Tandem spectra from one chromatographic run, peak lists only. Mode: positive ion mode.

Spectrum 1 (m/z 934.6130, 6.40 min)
104.108; 192
105.109; 25
180.099; 20
184.069; 20
192.072; 23
215.135; 22
483.248; 178
484.257; 33
520.336; 84
521.341; 40
542.233; 24
542.320; 999
543.323; 277
544.342; 61
545.343; 36
566.324; 48
568.338; 24
880.455; 34

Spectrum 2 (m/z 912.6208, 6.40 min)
104.107; 325
157.089; 24
165.091; 25
184.074; 84
192.067; 37
307.283; 26
337.247; 24
483.243; 226
484.248; 45
502.323; 28
503.343; 25
520.339; 999
521.345; 237
522.283; 27
522.348; 35
542.320; 678
543.321; 191
544.323; 51
546.327; 26
566.297; 48
566.347; 26
792.345; 28

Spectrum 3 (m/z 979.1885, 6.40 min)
104.108; 51
175.121; 47
246.155; 66
317.191; 117
356.206; 90
431.239; 110
432.234; 86
471.218; 41
488.254; 398
489.253; 67
520.337; 344
521.338; 175
542.320; 999
543.323; 302
544.329; 174
559.294; 136
560.294; 66
565.334; 44
566.338; 56
590.323; 129
802.439; 41
915.505; 54

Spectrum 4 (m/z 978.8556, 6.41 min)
104.104; 70
136.075; 73
175.118; 127
246.154; 78
317.192; 83
356.209; 95
431.218; 102
488.258; 482
489.244; 101
520.335; 386
521.339; 118
522.338; 56
542.322; 999
543.322; 337
544.333; 88
545.324; 78
559.296; 121
566.318; 85
568.339; 99
590.312; 186
591.322; 77
672.351; 70

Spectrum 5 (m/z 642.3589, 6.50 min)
140.069; 76
150.136; 54
152.071; 164
153.070; 45
170.076; 58
184.071; 84
188.092; 653
189.094; 75
206.102; 204
220.035; 100
240.097; 52
294.074; 120
335.271; 50
339.288; 999
340.291; 227
348.989; 49
540.309; 190
541.320; 54
558.319; 231
559.305; 66
570.323; 63
588.316; 53

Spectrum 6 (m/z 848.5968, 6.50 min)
104.101; 44
120.079; 30
146.980; 83
184.069; 84
193.065; 48
201.083; 31
202.116; 29
313.268; 46
313.290; 65
458.296; 38
459.243; 244
460.251; 104
476.289; 38
493.374; 30
496.341; 47
518.320; 999
519.327; 309
520.321; 47
543.360; 32
571.192; 31
660.185; 34
808.050; 32

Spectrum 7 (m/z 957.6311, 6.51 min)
138.128; 23
184.072; 872
185.072; 53
454.297; 28
459.243; 45
462.286; 37
476.269; 34
477.255; 22
492.265; 25
496.339; 999
497.342; 189
498.265; 27
498.345; 52
499.342; 37
508.327; 39
518.328; 147
519.329; 87
520.334; 51
542.325; 98
543.325; 28
586.345; 26
600.333; 27

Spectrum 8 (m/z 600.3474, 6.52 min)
106.068; 77
122.061; 461
123.064; 50
134.062; 68
135.062; 50
140.070; 146
152.068; 258
170.082; 112
188.091; 999
189.095; 107
202.026; 87
206.104; 129
220.036; 599
266.280; 91
276.061; 503
277.064; 49
364.255; 36
438.299; 51
498.287; 41
516.305; 538
517.310; 172
546.322; 76

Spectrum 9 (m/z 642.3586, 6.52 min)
106.062; 34
116.067; 33
122.062; 196
134.061; 39
140.072; 73
146.980; 31
152.072; 112
170.082; 44
188.090; 430
206.103; 146
220.036; 93
250.051; 35
268.052; 38
294.067; 75
313.264; 37
339.286; 999
340.291; 166
353.269; 31
482.320; 32
540.309; 98
558.314; 165
588.322; 32

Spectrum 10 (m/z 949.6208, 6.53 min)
112.085; 22
124.998; 26
161.137; 25
184.072; 941
185.079; 87
186.074; 31
243.220; 24
313.278; 45
436.274; 32
437.198; 25
454.296; 67
459.239; 35
462.278; 23
478.283; 21
496.336; 999
497.335; 160
498.254; 60
498.350; 27
499.265; 30
499.341; 34
518.320; 157
519.328; 46

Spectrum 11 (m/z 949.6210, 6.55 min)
104.108; 64
184.072; 171
478.328; 21
496.337; 999
497.342; 208
498.348; 43
518.318; 98

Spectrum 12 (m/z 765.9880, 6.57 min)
86.097; 27
104.108; 199
105.112; 23
459.242; 72
460.251; 38
496.333; 43
518.250; 41
518.320; 999
519.322; 287
520.327; 66

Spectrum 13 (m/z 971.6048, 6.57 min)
104.107; 150
184.072; 65
349.202; 29
459.242; 94
496.337; 999
497.336; 156
498.345; 103
518.321; 995
519.321; 282
520.254; 27
520.332; 116
538.313; 33
711.385; 32

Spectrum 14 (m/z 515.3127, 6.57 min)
104.108; 316
146.981; 55
313.272; 53
459.246; 999
460.249; 77

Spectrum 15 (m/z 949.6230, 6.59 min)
104.107; 57
184.072; 105
478.328; 29
496.338; 999
497.340; 253
498.341; 41
518.313; 58
519.320; 21

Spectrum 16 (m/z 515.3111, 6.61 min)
86.097; 28
104.108; 370
146.981; 59
313.273; 54
459.246; 999
460.252; 68

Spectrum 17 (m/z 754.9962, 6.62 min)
104.108; 199
105.110; 23
184.074; 95
459.245; 104
460.246; 30
461.258; 22
478.329; 44
496.338; 956
497.339; 248
498.350; 61
518.320; 999
519.322; 227
520.330; 52

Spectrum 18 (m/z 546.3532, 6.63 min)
86.098; 46
98.983; 21
104.107; 185
124.998; 37
146.981; 122
184.073; 999
185.076; 88
339.287; 74
485.261; 32
546.354; 43

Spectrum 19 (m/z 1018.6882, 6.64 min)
104.108; 266
184.074; 858
185.073; 50
459.247; 78
460.250; 54
478.327; 36
496.272; 38
496.337; 999
497.343; 311
498.338; 73
518.318; 862
519.325; 443
520.328; 159
522.354; 810
523.356; 229
544.337; 71
545.331; 33
1013.660; 33
1014.652; 161
1015.534; 31
1015.660; 67
1018.696; 175

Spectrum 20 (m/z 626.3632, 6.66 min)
122.060; 490
134.059; 154
140.073; 198
152.070; 438
170.083; 154
188.090; 999
189.093; 151
202.026; 95
206.101; 249
220.035; 574
221.034; 122
250.035; 67
276.060; 374
292.299; 93
464.309; 86
542.322; 567
543.324; 249
544.328; 124
554.326; 77
572.324; 89
591.350; 68
623.061; 57

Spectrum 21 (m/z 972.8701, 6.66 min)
246.158; 51
317.196; 43
356.194; 36
431.238; 51
480.295; 20
488.253; 252
489.259; 79
496.337; 999
497.342; 220
498.339; 24
518.321; 265
519.322; 84
520.322; 24
522.352; 59
544.328; 45
545.348; 22
559.290; 65
560.294; 34
672.377; 59

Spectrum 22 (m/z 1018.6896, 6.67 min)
104.109; 283
184.073; 927
185.074; 88
270.053; 70
340.280; 67
459.237; 93
496.336; 860
497.341; 259
498.343; 85
510.368; 89
518.320; 802
519.327; 440
520.329; 80
521.342; 78
522.352; 999
523.357; 293
524.373; 126
544.336; 510
545.343; 145
546.329; 66
1014.532; 60
1018.690; 264

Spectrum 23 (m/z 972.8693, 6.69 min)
104.111; 24
175.118; 53
184.076; 22
246.153; 71
317.187; 33
356.192; 47
431.231; 52
438.291; 61
480.314; 47
488.255; 192
489.261; 65
496.339; 999
497.337; 180
498.338; 28
502.289; 70
518.320; 135
519.325; 35
522.352; 43
544.340; 33
559.296; 80
672.375; 32
801.414; 27

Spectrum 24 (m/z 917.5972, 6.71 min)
104.107; 71
155.012; 41
216.059; 49
265.250; 28
266.282; 34
339.289; 432
340.291; 107
419.254; 62
420.275; 28
438.295; 700
439.295; 156
462.295; 280
463.309; 65
480.306; 999
481.310; 283
482.261; 63
482.361; 220
483.360; 54
485.245; 36
518.318; 48
544.339; 137
545.344; 27

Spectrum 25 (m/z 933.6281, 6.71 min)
104.107; 101
184.074; 98
313.274; 24
438.293; 58
460.280; 36
478.336; 46
496.338; 999
497.342; 317
498.340; 57
504.349; 23
522.346; 20
544.333; 68

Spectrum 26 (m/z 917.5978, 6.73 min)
104.108; 264
216.071; 63
265.249; 81
267.288; 60
308.296; 60
339.289; 614
340.287; 210
420.285; 161
438.296; 849
439.296; 135
462.294; 361
463.303; 79
480.307; 999
481.310; 237
482.250; 79
482.356; 697
484.361; 87
485.255; 74
522.355; 154
523.351; 132
544.337; 786
545.333; 210

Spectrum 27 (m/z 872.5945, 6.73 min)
86.098; 21
104.107; 241
155.010; 39
266.282; 34
284.293; 31
395.254; 37
420.288; 41
438.296; 509
439.303; 94
485.262; 216
486.262; 43
544.334; 999
545.339; 276
546.342; 70

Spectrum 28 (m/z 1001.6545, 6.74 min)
104.107; 89
184.073; 70
480.341; 24
482.358; 94
485.260; 22
504.346; 31
522.354; 999
523.356; 264
524.354; 60
544.334; 312
545.338; 69

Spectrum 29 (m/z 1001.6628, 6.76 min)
104.108; 73
184.070; 102
480.343; 263
481.339; 61
482.358; 120
483.361; 34
485.264; 32
504.340; 23
518.319; 27
522.354; 999
523.358; 253
524.362; 35
544.336; 274
545.344; 67

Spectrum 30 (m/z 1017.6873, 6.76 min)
104.109; 281
184.073; 49
240.091; 27
284.297; 29
341.299; 29
438.303; 82
454.292; 36
481.333; 33
485.265; 52
496.339; 355
497.347; 109
504.343; 95
510.342; 26
518.315; 32
522.179; 33
522.353; 785
523.355; 228
524.363; 32
544.337; 999
545.341; 283
546.316; 33
1017.676; 157

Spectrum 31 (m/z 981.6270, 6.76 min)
104.108; 117
157.100; 34
328.193; 30
356.204; 37
357.195; 33
438.300; 28
480.340; 37
482.349; 41
485.258; 112
486.267; 44
488.249; 46
502.277; 30
502.324; 114
504.347; 37
518.313; 70
522.353; 270
523.360; 63
544.336; 999
545.337; 246
546.337; 76
559.304; 38
672.378; 38

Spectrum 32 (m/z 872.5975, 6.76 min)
104.109; 586
105.110; 42
184.070; 24
245.092; 20
267.290; 20
270.036; 23
284.301; 22
339.291; 31
364.266; 20
438.295; 160
439.297; 93
460.267; 23
485.262; 323
486.258; 70
502.318; 41
519.343; 23
522.330; 24
544.334; 999
545.338; 277
581.397; 21
798.900; 20

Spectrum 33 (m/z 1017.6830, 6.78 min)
104.109; 182
120.055; 56
225.132; 59
337.272; 81
438.296; 68
439.304; 56
480.354; 84
485.264; 87
486.229; 49
486.269; 78
496.330; 214
497.313; 59
502.329; 132
522.357; 493
523.355; 188
524.376; 57
544.264; 71
544.335; 999
545.341; 415
546.358; 51
576.294; 57
1017.676; 65

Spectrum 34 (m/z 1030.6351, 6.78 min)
97.067; 34
104.107; 188
105.110; 33
176.091; 31
184.074; 216
439.308; 36
443.254; 41
461.247; 32
480.338; 44
481.357; 48
502.316; 59
504.345; 39
510.349; 60
522.355; 999
523.357; 216
524.356; 35
542.323; 49
544.338; 360
545.341; 38
546.345; 36
595.284; 35
596.373; 61

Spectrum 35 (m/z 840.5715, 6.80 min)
104.108; 252
485.263; 417
486.267; 72
487.268; 43
544.336; 999
545.339; 380
546.341; 58

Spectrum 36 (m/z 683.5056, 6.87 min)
156.077; 70
168.063; 83
175.070; 73
185.099; 53
193.096; 70
213.039; 54
214.070; 61
221.099; 57
247.208; 62
253.158; 55
306.144; 53
411.105; 57
427.277; 144
428.289; 55
432.238; 53
453.214; 57
462.185; 54
471.280; 84
622.031; 110
681.450; 73
683.509; 999

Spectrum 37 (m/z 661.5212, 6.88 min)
97.068; 83
104.109; 120
121.105; 76
123.115; 66
137.056; 70
140.068; 68
151.144; 64
161.136; 87
170.121; 65
173.118; 103
184.071; 70
233.224; 117
261.222; 244
269.079; 67
279.230; 999
280.237; 93
281.231; 111
297.242; 110
313.266; 74
337.285; 101
403.139; 71
427.282; 87

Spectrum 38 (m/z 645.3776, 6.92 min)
106.066; 37
122.059; 90
134.061; 55
140.071; 99
145.103; 31
152.070; 238
170.080; 49
188.092; 484
189.092; 41
206.102; 139
220.036; 86
294.075; 117
341.302; 999
342.306; 245
343.218; 34
343.317; 23
351.252; 28
542.318; 79
543.323; 35
560.330; 203
561.334; 30
608.363; 25

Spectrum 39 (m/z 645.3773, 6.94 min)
106.069; 50
122.062; 39
134.062; 87
140.071; 162
152.071; 244
170.078; 61
188.092; 559
189.098; 65
206.100; 97
220.039; 95
276.056; 31
294.074; 54
295.066; 30
341.302; 999
342.306; 186
343.218; 67
343.311; 42
344.229; 33
542.317; 90
560.331; 267
561.326; 82
608.347; 42

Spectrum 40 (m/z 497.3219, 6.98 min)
98.981; 74
104.107; 262
105.112; 57
109.100; 37
125.001; 91
131.085; 39
133.093; 35
135.078; 73
165.089; 36
177.087; 35
181.032; 34
184.072; 964
185.077; 76
186.080; 39
189.086; 38
198.967; 66
213.161; 49
223.082; 35
313.269; 83
314.279; 33
417.288; 33
497.322; 999

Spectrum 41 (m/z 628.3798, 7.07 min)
106.069; 74
122.060; 278
134.060; 99
140.071; 225
141.076; 47
152.072; 242
153.077; 60
171.082; 47
177.107; 52
188.091; 999
189.093; 57
206.099; 137
220.035; 523
243.934; 63
250.041; 49
276.062; 346
277.066; 47
294.309; 70
544.339; 457
545.342; 98
546.351; 58
574.337; 63

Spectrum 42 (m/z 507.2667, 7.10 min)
84.091; 74
98.985; 129
104.110; 169
109.100; 122
126.025; 84
155.013; 115
158.983; 80
176.992; 776
184.071; 359
195.002; 999
195.138; 73
196.005; 104
204.138; 70
231.063; 88
263.239; 96
269.041; 129
313.274; 652
314.275; 135
337.265; 104
415.219; 183
489.249; 68
507.267; 289

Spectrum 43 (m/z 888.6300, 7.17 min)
138.054; 26
198.053; 25
203.175; 24
216.061; 60
310.305; 71
341.304; 569
342.303; 157
343.324; 47
421.271; 37
422.273; 47
429.296; 48
441.224; 26
449.253; 27
464.316; 276
465.329; 45
482.323; 999
482.393; 25
483.326; 327
484.339; 30
487.241; 28
504.306; 51
513.378; 26

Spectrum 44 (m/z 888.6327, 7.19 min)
216.068; 82
310.302; 69
313.277; 142
341.302; 915
342.309; 281
356.221; 69
421.259; 173
421.288; 130
429.290; 72
449.262; 105
464.317; 295
466.316; 74
467.273; 156
479.323; 87
482.322; 999
483.323; 380
484.335; 107
485.307; 69
487.276; 194
487.339; 87
546.366; 300
547.353; 190

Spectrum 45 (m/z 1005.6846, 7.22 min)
104.108; 102
184.072; 58
524.369; 999
525.372; 284
526.370; 51
546.349; 241
547.355; 56

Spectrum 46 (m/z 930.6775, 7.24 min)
104.107; 209
105.100; 22
184.073; 221
257.111; 20
303.015; 22
310.242; 22
339.284; 21
370.357; 21
487.276; 55
506.350; 32
524.237; 24
524.369; 999
524.511; 25
525.373; 303
526.374; 81
539.257; 23
546.351; 276
547.352; 92

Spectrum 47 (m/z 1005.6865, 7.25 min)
104.108; 112
184.072; 78
341.305; 24
487.275; 23
506.348; 25
524.369; 999
525.375; 266
526.375; 67
527.382; 27
546.293; 36
546.350; 408
547.356; 142

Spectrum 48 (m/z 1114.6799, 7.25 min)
104.108; 62
105.107; 23
184.075; 55
506.366; 25
524.367; 999
525.368; 266
526.373; 27
546.351; 149
548.350; 23

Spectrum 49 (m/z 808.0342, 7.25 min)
95.078; 57
104.108; 363
165.132; 69
184.072; 628
246.130; 67
250.221; 68
325.127; 52
429.296; 61
487.242; 55
487.279; 130
524.370; 125
546.348; 999
547.352; 332
547.414; 60
548.356; 109
549.406; 54
621.386; 54
687.273; 54
750.541; 59
751.428; 58

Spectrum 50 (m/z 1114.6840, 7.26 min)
104.107; 58
105.108; 29
184.070; 32
185.053; 21
487.280; 23
506.358; 23
524.288; 30
524.366; 999
525.369; 247
526.386; 50
546.348; 190
547.354; 78
555.265; 20

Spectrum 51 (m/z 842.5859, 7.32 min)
104.108; 214
142.027; 38
176.093; 38
184.074; 103
229.043; 36
232.987; 36
290.114; 35
292.289; 40
314.995; 39
323.136; 47
370.128; 42
371.281; 36
397.181; 40
400.081; 45
401.329; 35
442.382; 35
467.322; 49
475.303; 39
487.279; 323
488.279; 60
546.351; 999
547.367; 196

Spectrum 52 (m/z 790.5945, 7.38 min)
184.074; 173
346.262; 28
455.336; 21
466.326; 28
467.311; 999
468.315; 292
469.314; 37
470.315; 21

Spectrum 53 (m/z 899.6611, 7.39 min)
147.125; 20
175.033; 22
278.195; 23
294.315; 60
318.229; 21
339.290; 32
341.305; 43
392.284; 21
448.319; 31
455.333; 999
456.339; 167
456.380; 30
466.276; 26
466.328; 291
467.314; 177
468.315; 68
469.358; 21
471.268; 21
750.927; 20

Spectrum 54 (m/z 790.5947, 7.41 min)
184.071; 391
186.078; 38
205.201; 25
215.035; 25
229.045; 26
254.072; 25
345.233; 58
346.268; 41
397.231; 30
427.256; 48
445.267; 162
446.306; 24
455.324; 25
466.310; 70
467.145; 24
467.312; 999
468.265; 27
468.311; 390
469.316; 68
488.308; 125
491.276; 97
788.591; 29

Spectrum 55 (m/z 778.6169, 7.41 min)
133.097; 40
135.081; 30
139.111; 24
154.085; 21
183.097; 31
184.073; 233
295.190; 25
324.256; 24
345.237; 52
346.260; 32
425.338; 22
451.243; 20
452.254; 27
455.238; 21
455.333; 999
456.337; 175
457.340; 60
481.269; 21
483.317; 26
494.085; 23
627.863; 32
720.430; 21

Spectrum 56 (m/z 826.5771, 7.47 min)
88.039; 39
106.050; 98
145.083; 27
155.009; 108
173.022; 30
184.077; 43
242.038; 53
260.050; 111
341.303; 999
342.306; 232
343.307; 40
354.295; 77
355.305; 45
421.271; 348
422.271; 111
508.304; 183
509.308; 27
526.310; 174
527.311; 27
527.335; 38
528.310; 44
530.361; 46

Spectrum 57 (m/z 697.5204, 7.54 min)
152.113; 18
153.069; 16
169.123; 16
184.077; 31
191.040; 21
209.083; 16
240.228; 15
263.185; 22
284.266; 16
294.904; 16
387.208; 43
394.112; 20
457.334; 19
463.214; 16
477.297; 16
479.260; 16
555.270; 18
575.183; 16
695.236; 17
695.533; 21
697.517; 999

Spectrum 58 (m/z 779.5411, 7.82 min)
184.072; 540
401.264; 999
402.266; 272
403.276; 80

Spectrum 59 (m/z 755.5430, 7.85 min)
177.129; 22
184.075; 143
267.119; 21
377.264; 322
378.268; 65
401.213; 30
401.265; 999
402.268; 181
403.265; 48

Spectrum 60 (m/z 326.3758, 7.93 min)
184.204; 106
186.220; 827
187.224; 92
326.375; 999

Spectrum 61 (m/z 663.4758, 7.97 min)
177.090; 71
181.050; 64
187.117; 59
191.128; 73
191.183; 48
197.074; 84
209.077; 65
211.040; 51
232.210; 50
245.155; 50
327.378; 55
348.236; 52
348.284; 328
349.227; 66
349.283; 52
401.230; 49
432.302; 57
438.311; 57
441.199; 56
542.252; 133
544.263; 62
663.479; 999

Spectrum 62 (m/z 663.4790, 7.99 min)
111.050; 90
126.019; 81
133.090; 66
143.111; 65
161.129; 92
162.021; 67
175.120; 64
191.140; 88
235.159; 57
277.208; 57
305.169; 64
323.193; 101
335.263; 87
348.283; 92
349.287; 74
355.260; 102
475.290; 59
542.257; 204
543.258; 84
661.304; 82
661.470; 100
663.475; 999

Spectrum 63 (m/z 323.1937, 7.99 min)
85.103; 47
107.085; 62
111.044; 46
184.203; 183
186.220; 999
191.087; 42

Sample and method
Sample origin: Mus musculus
Mass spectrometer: maXis 4G
This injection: treatment: glycocholic acid gavage; extract: methanol-water (7:3); material: caecum
Dataset: Bile acids gavage experiment
